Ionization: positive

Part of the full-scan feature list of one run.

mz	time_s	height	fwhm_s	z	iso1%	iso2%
468.405	936	1.5e2	5	-	-	-
522.492	936	1.5e2	36	-	-	-
572.454	937	1.5e2	4	-	-	-
536.507	937	1.6e2	24	1	56	-
454.386	939	1.6e2	4	-	-	-
538.524	940	1.5e2	24	-	-	-
548.504	940	1.8e2	25	-	-	-
496.459	941	1.6e2	8	-	-	-
338.338	942	1.6e2	12	-	-	-
576.536	942	1.5e2	29	-	-	-
522.490	942	1.6e2	8	-	-	-
562.527	943	1.5e2	11	-	-	-
520.474	944	1.4e2	47	-	-	-
534.492	944	1.4e2	38	-	-	-
482.426	945	1.9e2	20	-	-	-
484.377	945	1.9e2	10	-	-	-
536.502	945	1.6e2	8	-	-	-
594.585	946	1.4e2	7	-	-	-
566.551	946	1.4e2	33	-	-	-
552.534	947	1.6e2	15	-	-	-
532.470	947	1.4e2	22	-	-	-
522.485	948	1.7e2	4	-	-	-
440.358	948	1.8e2	16	-	-	-
614.495	949	1.9e2	9	-	-	-
538.522	949	1.7e2	9	-	-	-
578.549	949	1.5e2	8	-	-	-
560.507	949	1.4e2	35	-	-	-
586.488	949	1.4e2	11	-	-	-
395.216	950	1.5e2	9	-	-	-
508.475	950	1.5e2	61	-	-	-
590.551	950	1.5e2	32	-	-	-
522.490	951	1.7e2	22	-	-	-
529.421	951	1.6e2	5	-	-	-
528.413	952	2.1e2	47	-	-	-
538.520	952	1.8e2	23	-	-	-
408.921	952	1.5e2	9	-	-	-
552.540	952	1.7e2	11	-	-	-
510.484	952	1.7e2	30	-	-	-
562.521	952	1.6e2	33	-	-	-
454.382	952	1.5e2	5	-	-	-
580.561	952	1.4e2	23	-	-	-
498.393	952	1.4e2	7	-	-	-
606.583	952	1.4e2	15	-	-	-
576.536	953	1.6e2	8	-	-	-
550.521	954	1.8e2	33	-	-	-
572.461	954	1.9e2	9	-	-	-
524.504	954	1.6e2	42	-	-	-
529.428	954	1.5e2	4	-	-	-
536.506	955	1.8e2	22	-	-	-
564.535	956	1.9e2	40	-	-	-
521.469	957	1.4e2	17	-	-	-
570.461	958	1.9e2	27	-	-	-
590.548	958	1.6e2	22	-	-	-
496.459	958	1.5e2	5	-	-	-
580.565	958	1.6e2	30	-	-	-
510.490	959	1.5e2	4	-	-	-
526.423	960	1.8e2	62	-	-	-
576.531	960	1.7e2	6	-	-	-
468.400	961	1.7e2	10	-	-	-
658.514	961	1.5e2	12	-	-	-
475.389	961	1.4e2	55	-	-	-
594.571	961	1.4e2	8	-	-	-
423.350	961	1.4e2	36	-	-	-
578.554	961	1.7e2	19	-	-	-
562.515	961	1.5e2	8	-	-	-
614.498	962	2.1e2	9	-	-	-
284.290	962	1.8e2	9	1	21	-
550.522	962	1.7e2	12	-	-	-
445.328	962	1.6e2	17	-	-	-
510.482	962	1.5e2	21	-	-	-
493.436	962	1.4e2	47	-	-	-
552.531	963	1.8e2	29	-	-	-
548.496	963	1.6e2	6	-	-	-
570.453	964	1.7e2	5	-	-	-
529.417	964	1.5e2	5	-	-	-
310.304	965	4.8e2	8	1	26	-
592.565	966	1.6e2	32	-	-	-
548.500	966	1.6e2	19	-	-	-
531.411	967	3.4e2	8	-	-	-
600.496	967	1.5e2	7	-	-	-
505.436	967	1.4e2	49	-	-	-
606.575	967	1.5e2	11	-	-	-
572.440	968	1.5e2	4	-	-	-
586.488	968	1.5e2	5	-	-	-
438.376	968	1.4e2	8	-	-	-
566.551	969	1.6e2	25	1	49	-
576.534	970	1.5e2	8	-	-	-
608.595	970	1.5e2	13	-	-	-
528.409	971	2.1e2	33	-	-	-
562.511	971	1.6e2	13	-	-	-
593.532	971	1.4e2	6	-	-	-
435.359	971	1.4e2	82	-	-	-
475.384	971	1.4e2	5	-	-	-
594.567	972	1.7e2	4	-	-	-
576.529	972	1.5e2	9	-	-	-
496.453	972	1.5e2	4	-	-	-
336.315	972	1.9e2	6	-	-	-
578.547	972	1.7e2	16	-	-	-
465.400	972	1.5e2	36	-	-	-
517.432	972	1.4e2	25	-	-	-
